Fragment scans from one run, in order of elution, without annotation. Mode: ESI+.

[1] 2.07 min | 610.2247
#m/e	relative abundance
610.2209	16
607.1954	4
589.8599	5
529.0157	3
478.1137	3
462.4455	4
445.0302	3
436.1283	10
435.1328	19
424.1253	3
414.0615	4
408.9848	3
396.1053	7
385.9546	4
383.1040	6
375.1000	8
365.1364	6
361.0787	3
352.0604	4
321.0269	4
307.0427	3
305.1480	4
304.0866	17
303.1264	5
303.0861	100
297.1186	4
295.1118	7
288.0204	3
244.1547	4
211.1270	4
211.0798	3
177.1013	3
176.1014	17
173.0609	5
159.0753	7
123.0415	6

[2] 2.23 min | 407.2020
#m/e	relative abundance
405.0436	5
399.9424	3
392.2057	3
372.1716	3
348.2107	3
348.1698	12
347.1661	100
326.0697	4
324.9852	3
318.9619	3
287.0227	4
286.0721	3
284.2814	3
277.0956	3
269.0632	4
253.0913	3
245.1704	3
241.0018	4
237.1084	3
235.0959	12
234.1500	3
226.0650	5
225.0634	3
218.1455	3
214.1395	3
213.0788	11
198.0395	3
195.0577	6
191.0351	4
187.0603	3
181.1146	4
181.0829	3
179.0789	4
167.0696	6
163.0293	3
151.0347	3

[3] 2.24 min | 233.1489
#m/e	relative abundance
233.1482	100
217.0791	6
215.0154	3
211.0557	16
205.0642	5
202.0819	4
202.0502	4
197.1224	7
195.0680	3
191.0393	3
189.0438	3
187.0699	5
186.0620	4
181.1243	4
174.1494	5
174.0335	3
173.0257	3
172.1322	9
171.1149	4
171.0952	4
169.0838	4
169.0508	4
160.0768	4
159.0024	4
154.1199	4
146.9963	4
146.0781	4
144.1302	5
143.0770	3
139.1105	3
132.0676	3
115.0371	4
109.0220	3
103.0466	3
95.0776	3
83.0795	3

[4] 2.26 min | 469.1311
#m/e	relative abundance
469.1362	100
458.1052	6
445.1759	9
438.1352	6
421.2011	6
417.6602	8
408.1364	6
407.1344	16
395.1165	7
369.1299	7
349.0910	6
337.0647	7
334.1071	6
311.0685	9
289.1111	6
289.0808	7
287.0435	6
283.1524	6
281.1265	8
271.0930	8
263.0851	6
255.1194	16
249.1147	8
245.1165	7
242.0761	8
241.1287	8
214.0773	6
211.0878	6
197.1207	6
186.1090	6
179.1081	6
169.0811	6
167.0660	8
151.0706	6
143.0829	6
139.0546	14

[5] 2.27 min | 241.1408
#m/e	relative abundance
241.1402	100
239.1285	5
235.0574	11
228.0849	5
225.1455	14
224.1224	6
223.1307	10
222.0562	6
218.0612	7
205.1234	13
205.0765	7
199.0981	5
199.0312	4
199.0026	7
197.1288	6
197.0783	9
195.0650	5
194.0832	8
191.0011	5
185.0813	8
181.0408	5
169.0529	7
165.0829	6
163.0051	9
161.0108	5
158.9692	8
157.0794	6
154.0828	5
153.0550	6
151.0755	5
151.0354	5
145.1003	5
141.9586	4
139.0773	6
121.1056	6
99.0410	4

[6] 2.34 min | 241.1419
#m/e	relative abundance
241.1402	100
223.1406	7
223.0249	6
218.0134	5
215.0325	10
210.0886	9
207.1528	10
205.1194	6
201.1064	8
201.0571	8
197.1132	5
181.0812	7
179.1038	8
174.9504	5
169.0454	7
167.0986	14
166.0891	7
165.1223	8
163.0706	5
161.0603	11
155.1042	10
153.0541	6
147.0760	5
143.1017	6
139.0509	7
138.9773	6
133.0986	6
130.0466	8
124.0729	5
123.0652	6
109.0977	7
107.0821	7
105.0290	8
95.0356	9
91.0507	5
85.0213	9

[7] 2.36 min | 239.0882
#m/e	relative abundance
239.0892	100
237.1559	15
237.1058	23
228.0088	14
223.1304	17
222.1088	18
199.0854	19
196.0630	18
195.1311	20
194.0506	26
193.0569	16
181.0544	30
179.0986	16
178.0874	23
175.0704	27
165.0899	14
163.0730	34
163.0524	20
157.0187	21
154.1200	43
151.0491	25
151.0323	26
147.0783	14
145.0994	25
143.1051	21
137.0956	31
137.0572	16
133.0619	17
132.0482	22
131.9725	17
125.0587	25
113.0620	20
106.0322	20
99.0356	24

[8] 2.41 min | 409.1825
#m/e	relative abundance
409.1834	100
407.1877	88
406.1873	5
349.1803	12
349.0897	7
320.0342	6
296.1440	4
281.0465	8
275.1685	5
267.0586	8
263.1480	21
261.0586	5
253.1320	5
250.1425	6
245.1409	10
243.0454	6
241.1432	7
241.0134	5
231.1349	5
225.1049	9
223.0946	8
211.1552	5
209.0776	16
199.0987	4
192.0806	5
187.0827	5
182.9755	4
182.0518	5
181.1217	16
179.0328	7
170.0911	5
165.0696	8
165.0499	4
161.0965	5
149.0487	4
109.0096	5

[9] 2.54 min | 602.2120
#m/e	relative abundance
602.2119	39
600.3774	2
600.2980	4
599.3165	5
593.1926	3
590.2008	2
530.1915	2
522.6726	4
521.6962	4
521.1858	9
495.1552	2
477.1183	4
458.1744	2
445.1850	4
440.1670	3
439.1077	2
436.1197	2
428.6725	3
411.1602	3
385.1512	2
365.1587	3
355.2067	2
337.1055	3
324.1529	2
312.0836	3
268.1310	6
267.1203	28
251.1271	10
250.1157	17
249.1122	100
213.1309	3
187.0746	3
181.0466	4
168.0737	2
167.0631	5
127.0335	2

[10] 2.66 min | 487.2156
#m/e	relative abundance
487.2166	100
485.2858	6
485.2439	4
479.2421	3
411.1418	3
401.0528	3
400.0497	3
382.1176	3
378.1828	3
375.1409	6
365.1541	3
358.6581	3
335.1108	3
326.1194	3
325.1243	4
320.6740	3
319.1168	5
307.1236	3
304.0793	3
301.1430	3
297.1108	3
284.1617	3
283.1508	9
267.1587	3
265.1090	5
257.0804	3
251.1151	3
243.1541	4
238.1653	3
229.0726	4
205.1264	3
199.0347	3
183.0721	3
182.0531	3
181.0480	8
125.0495	3

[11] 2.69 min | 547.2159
#m/e	relative abundance
547.2152	100
545.2077	9
544.7011	2
544.2065	4
489.1764	2
361.1992	2
357.1286	2
337.1042	5
330.1580	2
327.1631	2
325.1973	2
315.0911	3
311.0704	2
307.1509	6
305.1336	2
305.1134	2
304.1396	2
303.1210	3
291.0971	2
287.1860	1
285.1279	2
283.1549	3
274.1060	2
271.0885	2
267.1572	4
265.1320	2
265.1057	2
242.0691	2
221.1258	1
217.1455	2
217.0940	2
199.0638	1
181.0507	4
171.0067	2
154.0187	2
95.0863	2

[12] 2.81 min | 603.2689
#m/e	relative abundance
433.1736	3
417.1734	4
416.1682	18
415.1641	100
263.0793	13
245.0697	9
227.0583	8
209.0498	2

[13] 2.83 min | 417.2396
#m/e	relative abundance
415.1754	22
415.1027	15
410.1969	16
402.1569	10
401.1614	92
399.1604	8
339.2213	8
285.1339	8
273.1172	10
263.0781	10
258.0593	9
253.1398	7
253.1061	16
249.0773	9
233.0855	17
232.1315	21
228.0659	9
225.1548	7
215.0485	7
196.8660	9
193.0848	18
188.1019	8
181.0448	10
168.0736	11
167.0657	100
167.0354	10
164.0704	11
161.0555	29
144.0743	11
137.0552	7
133.0826	15
131.0624	10
127.1086	9
123.0377	11
89.0541	13
85.0297	8

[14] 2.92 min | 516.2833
#m/e	relative abundance
516.2864	100
514.3030	3
513.2570	6
505.7957	3
505.2896	3
469.2498	5
432.6903	3
383.1709	2
333.1497	2
317.0938	2
307.1556	3
307.1064	2
303.1235	3
259.1148	2
232.1257	3
213.1735	3
212.1702	8
211.1684	40
210.1581	3
209.1539	7
199.1402	3
197.1023	3
193.1578	20
191.1364	4
175.1851	3
175.1488	4
163.0615	3
145.0484	3
141.0946	2
137.0889	3
135.1145	9
133.0841	6
128.0390	3
127.0329	4
109.1023	4
89.0544	5

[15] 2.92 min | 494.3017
#m/e	relative abundance
492.2540	14
491.2623	43
475.2470	17
464.6964	13
421.2661	13
401.1357	15
333.1344	19
325.0819	14
321.2201	17
299.1576	13
285.0590	18
283.1475	28
267.1609	13
265.1419	20
254.1399	17
233.0780	21
221.1594	16
221.1411	15
212.0686	13
210.1173	20
197.1337	17
185.0781	12
177.1123	80
177.0835	17
169.0485	16
166.0890	25
155.0972	36
151.0392	17
146.0925	22
133.0813	100
131.0672	13
124.0787	58
123.0390	17
119.0826	19
102.0664	15
89.0549	77

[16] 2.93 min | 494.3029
#m/e	relative abundance
492.2667	12
491.2609	9
459.1324	54
367.1732	8
320.0907	11
319.1034	14
311.0843	19
305.0901	8
304.0416	11
303.0312	78
302.1019	14
301.0959	100
287.1152	10
286.0486	14
285.1364	8
285.0632	44
283.1647	20
283.0814	30
283.0274	11
281.1345	14
277.0705	8
267.0530	29
265.0707	10
249.0430	13
243.1596	9
234.0835	14
233.0788	71
230.0718	18
221.1353	11
203.0647	9
197.0101	12
160.9871	11
133.0831	27
123.0347	10
111.0739	12
89.0560	13

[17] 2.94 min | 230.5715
#m/e	relative abundance
225.0635	8
216.0247	4
215.0208	25
207.0539	18
197.0116	40
181.0369	9
179.0007	21
177.0465	2
163.0259	13
160.9903	12
150.0615	14
149.0571	19
106.0342	11
105.0298	100

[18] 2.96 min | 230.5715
#m/e	relative abundance
229.0637	5
225.0900	3
225.0633	18
218.0756	5
216.0245	7
215.0200	28
214.9910	4
213.1549	2
208.0583	5
207.0517	26
198.0750	2
197.0121	36
196.9762	2
183.0231	3
182.1208	2
181.0345	4
178.9966	28
175.1489	3
167.1093	7
167.0226	3
164.9791	3
163.0241	22
160.9876	17
155.0859	3
150.0617	13
149.0574	29
145.0174	16
131.0850	4
127.0664	3
125.0937	8
121.0974	6
118.9979	3
107.0824	5
107.0358	2
106.0332	9
105.0296	100

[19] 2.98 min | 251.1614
#m/e	relative abundance
251.1606	100
247.1266	2
247.0905	1
240.1458	2
238.0863	1
237.0592	1
235.1679	2
235.1321	3
234.1501	1
233.0587	2
232.0998	2
229.0708	1
227.0936	3
217.2023	1
214.0821	1
205.1017	2
200.0643	2
197.0299	3
195.1378	1
191.0811	1
190.1173	1
189.0898	1
167.0863	1
153.0990	2
137.0929	2
125.0967	3
113.0583	3
103.0202	1
89.0553	2
83.0152	2
81.0574	2

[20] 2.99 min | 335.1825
#m/e	relative abundance
335.1832	100
333.1594	8
333.1005	2
319.1048	2
317.1700	2
316.1555	1
301.0107	2
287.1039	2
284.0967	1
283.0807	1
281.1273	1
272.0189	1
270.1548	1
263.0910	1
255.1112	1
245.1194	2
237.1149	1
233.0835	1
229.1020	2
227.1541	2
221.0770	4
220.0731	1
219.0965	2
211.1132	1
205.0805	1
193.0557	1
190.0907	1
183.1426	2
181.0866	1
181.0496	3
179.0656	2
177.0925	1
169.1100	1
151.1117	1
149.0628	1
105.0304	1

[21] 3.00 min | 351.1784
#m/e	relative abundance
351.1807	100
349.2433	3
349.1949	20
349.1592	25
335.1859	4
334.2117	3
333.2056	6
333.1743	3
316.0599	3
305.1306	3
297.0927	3
294.1423	7
293.1380	28
291.1580	5
291.1180	3
287.1499	3
283.1545	5
279.2268	3
279.0963	3
277.1056	15
275.1548	5
253.1933	3
249.1463	4
242.0769	3
236.0921	11
235.0938	78
210.0706	3
195.1010	5
192.1713	3
192.0733	4
189.1197	3
182.0398	3
171.1127	3
163.1440	3
147.0780	3
97.0614	3

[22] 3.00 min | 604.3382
#m/e	relative abundance
604.3331	100
602.3624	6
601.8457	4
601.3290	16
601.2621	4
593.3477	7
457.2787	4
429.1143	4
394.1396	4
375.1577	4
369.1498	4
365.1403	4
351.1794	19
349.2145	4
337.1102	4
335.1812	8
331.1838	5
329.1018	4
325.0931	4
323.1848	4
321.2446	5
306.1416	4
305.1338	7
297.1838	4
279.1432	5
239.1566	4
226.0913	5
221.1455	6
177.1137	8
169.0842	4
166.0835	7
159.0741	8
141.0703	5
133.0825	19
127.0831	5
89.0556	17

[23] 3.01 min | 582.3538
#m/e	relative abundance
580.3475	17
579.8398	17
579.3455	59
560.3412	17
443.2361	17
416.1891	18
381.2353	19
375.1484	17
356.0855	14
355.0953	18
339.1104	24
337.1981	27
337.0970	15
335.1788	18
334.0599	15
323.1441	23
309.1845	15
306.1757	15
276.1349	15
266.0723	16
265.1341	15
251.1292	14
235.0434	15
233.0773	18
229.0345	18
221.1394	50
219.0454	16
199.1247	14
190.1200	15
177.1132	33
177.0549	16
133.0824	100
131.0664	17
124.0798	15
89.0558	36
87.0377	22

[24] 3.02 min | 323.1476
#m/e	relative abundance
323.1469	100
321.1664	22
321.1280	6
304.1891	5
289.0752	6
276.1614	5
262.0954	6
251.0965	6
248.1239	6
237.1835	6
233.1661	7
225.1520	6
225.0942	4
224.0866	5
207.0978	14
197.1375	5
194.9468	9
191.1075	5
181.1238	7
180.0612	4
177.1294	5
176.1167	5
175.1491	6
167.1031	9
163.0534	5
161.0988	5
154.0893	4
153.0934	4
149.0718	6
149.0553	5
141.0913	8
138.8850	4
137.0592	4
135.0666	6
126.0264	5
123.0787	7

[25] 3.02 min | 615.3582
#m/e	relative abundance
613.3632	100
613.3163	36
613.2361	27
613.1859	25
612.3340	26
518.2433	27
492.1885	29
442.1515	28
439.2574	25
437.1925	24
423.2246	24
417.1188	26
413.9753	35
402.1515	26
388.1497	44
385.1274	35
351.2101	23
334.1412	26
329.1791	24
315.0731	25
305.1423	32
277.1050	42
242.1246	25
233.0757	27
232.1326	26
227.1257	23
223.1431	41
223.0955	35
209.0844	30
186.0757	25
166.0861	37
151.0734	39
133.0853	72
93.0683	25
89.0563	47
83.0444	30

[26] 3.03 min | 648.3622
#m/e	relative abundance
648.3631	100
646.3845	7
645.8745	11
645.3766	7
637.3799	10
633.4922	8
452.1982	6
447.1851	5
442.1536	6
427.1833	6
424.2491	6
407.2072	6
367.2053	8
365.1606	7
363.1830	6
351.2149	6
350.6964	6
344.0576	5
337.1071	20
335.1833	6
321.1690	11
307.1569	9
305.1382	15
303.1241	8
298.1768	6
277.0973	7
259.0899	6
247.1443	5
209.1539	6
188.0998	5
167.1033	11
133.0836	13
129.0592	6
125.0583	8
124.0747	6
89.0534	14

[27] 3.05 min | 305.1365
#m/e	relative abundance
305.1358	100
303.1655	6
303.1198	12
285.1522	10
283.0436	8
279.1212	6
277.0852	6
271.1648	16
271.1417	10
267.1927	5
249.1072	7
243.0946	6
239.9766	4
237.0162	5
233.1077	7
228.0921	9
225.0913	7
215.1035	4
215.0206	6
211.0739	4
201.1634	5
193.0783	5
180.0737	4
170.1127	6
165.0691	7
157.0609	6
154.0440	4
153.0867	4
149.0922	7
141.0530	6
141.0177	9
137.0446	4
107.0803	5
103.0532	5
103.0368	4
99.0434	4

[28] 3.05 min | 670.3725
#m/e	relative abundance
670.3799	100
668.4029	13
668.3505	7
668.1673	6
667.8860	9
667.3440	12
467.2082	7
435.2318	5
429.1304	7
423.1207	6
415.2114	8
381.2153	9
374.1717	6
369.2208	8
369.1866	8
367.2120	13
363.2281	10
353.2012	7
352.2310	7
351.2169	6
349.2119	6
325.2063	8
323.1833	6
309.1878	7
278.1832	5
265.1644	5
247.1288	6
245.1305	9
235.1726	6
213.1232	6
203.1337	6
196.1250	6
181.0497	11
159.1175	7
144.0747	7
133.0826	12

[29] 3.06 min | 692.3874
#m/e	relative abundance
692.3843	100
690.3903	19
690.2793	8
689.9041	21
667.1699	8
535.7057	8
528.5595	9
428.6553	7
425.9632	8
409.0881	8
408.7465	8
387.2317	7
383.7077	7
381.1970	12
377.1876	10
377.1524	9
367.2070	8
365.1885	19
365.1320	9
351.2130	25
350.1742	10
348.1836	11
337.1121	13
323.1830	8
267.1532	7
249.1630	10
248.1149	8
237.1423	8
201.1236	8
195.1053	10
179.1089	11
177.1099	8
166.0894	7
159.0796	11
157.0913	8
137.0907	8

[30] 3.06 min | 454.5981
#m/e	relative abundance
452.2711	100
452.2023	24
451.2644	42
436.2364	16
421.1595	16
395.2020	23
391.2180	16
382.1227	16
375.2285	30
364.1906	16
353.1966	26
345.1093	15
331.1998	18
321.1926	16
315.2911	15
308.1450	18
304.1465	15
299.0868	15
265.1376	18
250.1460	26
249.1443	23
247.1243	20
243.1526	20
233.0849	18
225.0880	16
223.1068	15
221.1355	20
182.0945	15
177.1049	16
175.1076	15
155.1148	15
144.0778	18
133.9677	15
133.0857	54
124.0760	18
89.0561	18

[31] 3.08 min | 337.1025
#m/e	relative abundance
337.1046	100
335.1803	39
319.1822	3
319.1418	2
303.2011	2
285.0617	2
283.1318	2
281.1881	2
278.1459	2
277.1220	2
264.0805	2
258.8673	3
250.1520	2
247.1609	2
237.1585	2
235.1367	2
232.0176	2
229.9290	2
222.1117	3
221.0792	3
219.0316	2
216.7737	3
201.1036	3
196.1053	2
190.0999	2
186.0433	2
182.1231	2
181.0879	3
178.9982	2
177.1204	3
167.0670	2
165.0853	3
149.0520	3
139.0731	2
111.0838	2
85.0609	2

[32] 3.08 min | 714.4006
#m/e	relative abundance
714.3979	100
712.4506	8
711.9148	8
711.0209	6
703.8862	6
696.0538	7
678.4363	7
655.1520	7
583.0280	7
553.5532	7
537.5307	6
523.3424	7
505.1030	6
500.2835	6
437.0841	6
419.7575	7
403.2159	7
398.7528	6
381.1891	7
369.2299	10
367.2178	12
365.1958	6
360.2413	6
355.8840	6
355.1703	7
352.1895	7
298.1074	6
283.1570	8
219.1407	6
193.1102	6
181.0881	6
134.0526	6
133.0883	7
123.0781	8
99.0460	6
89.0478	6

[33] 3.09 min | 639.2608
#m/e	relative abundance
639.2661	27
637.3948	16
637.3527	12
636.3880	7
636.3304	7
597.2742	8
557.2125	12
475.2301	9
462.2673	7
436.2005	8
433.2239	8
429.1700	8
391.2237	7
383.1280	13
381.0688	9
354.1191	7
351.1825	8
339.1846	6
335.1883	8
330.2050	7
327.1624	9
325.1978	9
309.8582	7
297.1805	11
295.1526	7
285.1536	7
261.1667	7
223.0814	9
222.0847	9
221.0805	100
218.0002	9
214.1036	7
177.0870	7
171.1030	8
168.1061	8
146.0819	7

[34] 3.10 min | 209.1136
#m/e	relative abundance
209.1112	69
207.0679	9
194.0827	7
193.0954	6
192.1471	7
191.1429	12
191.1098	5
186.0900	7
181.0609	8
179.0809	6
174.0782	7
174.0553	8
173.2152	5
173.1227	5
167.1391	6
166.0473	7
158.0999	6
153.0895	5
152.1116	6
150.0971	6
149.0578	100
147.1109	5
143.0338	5
135.1120	5
133.0972	19
127.0561	5
125.0965	7
123.0778	6
119.0808	5
111.0769	6
109.0992	15
109.0614	5
105.0292	22
99.0400	5
93.0668	6
84.0529	5

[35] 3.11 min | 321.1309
#m/e	relative abundance
321.1312	100
319.1536	24
319.1183	22
312.6594	11
305.1295	8
303.2807	12
287.1652	14
284.0795	9
273.1234	15
273.0699	10
263.1750	8
262.9820	9
262.1104	8
251.0340	9
249.1118	9
249.0693	8
248.1766	8
234.1024	19
225.1005	9
221.0825	8
217.1159	8
207.0956	12
203.0504	11
164.9877	9
155.1032	8
155.0822	8
135.0771	10
133.1025	13
133.0497	14
127.1102	8
125.0175	10
123.0770	10
123.0398	15
121.0363	8
119.0821	9
99.0387	8

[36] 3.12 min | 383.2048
#m/e	relative abundance
383.2019	100
381.2829	6
381.2255	35
381.1884	36
343.0062	6
325.1411	7
324.0552	6
307.1201	6
291.1958	6
277.2218	5
264.1120	5
244.1414	6
227.0323	6
225.1096	6
207.1455	7
195.0916	6
193.1405	6
193.0848	5
191.0992	7
184.0918	6
182.0738	7
179.1093	5
173.1056	7
167.0646	10
163.1141	9
153.0919	7
153.0480	5
152.0842	6
145.1021	7
139.0515	5
134.0874	6
123.0396	51
122.0276	8
111.0381	5
104.1057	6
99.0512	6

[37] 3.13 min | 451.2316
#m/e	relative abundance
449.2538	100
449.2214	54
435.2717	17
434.2465	9
433.7971	7
433.2610	8
433.2329	8
428.5107	8
415.2409	7
399.2534	8
393.1917	11
391.2074	10
363.1739	13
362.0727	7
341.1332	9
337.1637	7
336.1465	10
333.1687	7
328.2656	8
319.1516	7
311.1382	11
309.1339	9
307.1540	7
303.1968	8
295.1524	10
277.1345	7
251.0922	8
245.1390	25
243.0344	12
235.0941	11
227.1307	12
206.1105	7
185.1309	9
171.1043	7
164.1605	7
163.0717	8

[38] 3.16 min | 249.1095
#m/e	relative abundance
249.1104	100
239.1061	2
237.1367	2
236.0694	2
228.8642	2
228.1023	1
226.9533	1
221.1148	2
220.0990	1
218.0741	1
212.0831	2
209.0552	1
209.0312	2
207.1626	2
205.1030	1
204.0736	2
199.0668	1
195.0776	2
192.0747	1
191.0836	1
187.9363	2
185.0529	1
184.0718	2
177.0890	1
176.0728	2
153.0897	1
150.0302	2
149.1334	1
148.9712	1
143.0889	3
141.0527	2
137.0535	2
127.0746	1
123.0774	2
122.0957	2
84.1134	1

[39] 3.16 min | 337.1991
#m/e	relative abundance
337.1995	100
335.1858	16
335.1442	3
327.1920	1
321.1032	1
319.1552	1
315.1079	1
311.0542	1
307.1674	1
303.2019	1
293.0980	1
291.0864	1
281.0840	1
277.0308	1
265.1370	1
260.0989	1
253.0975	1
253.0217	1
251.0854	1
240.1179	1
236.1162	1
216.9170	1
213.0392	1
195.0305	1
194.1212	1
193.1475	1
193.0871	1
177.0958	2
171.1186	1
163.0700	1
155.0698	1
149.0552	2
141.0770	1
133.0927	1
120.0741	1
119.0867	1

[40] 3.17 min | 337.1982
#m/e	relative abundance
337.1992	100
335.1834	15
321.1614	1
319.2132	1
317.1619	1
313.1757	1
309.0263	1
301.1348	1
294.1263	1
291.1295	1
277.1906	1
277.1167	1
272.2097	1
265.1373	1
260.1673	1
241.1114	1
237.1065	1
233.1663	1
233.1342	1
222.1487	1
217.0902	1
207.0976	1
203.1485	1
203.0638	1
197.1166	1
173.1368	1
167.0725	1
154.0547	1
153.0892	1
149.0952	1
149.0557	1
140.1119	1
139.0362	1
127.0703	1
125.0561	1
121.0623	1

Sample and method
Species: Homo sapiens
Mass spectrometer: maXis
Run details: material: skin; clinical group: healthy
Study: DrugMetabolism
Accession: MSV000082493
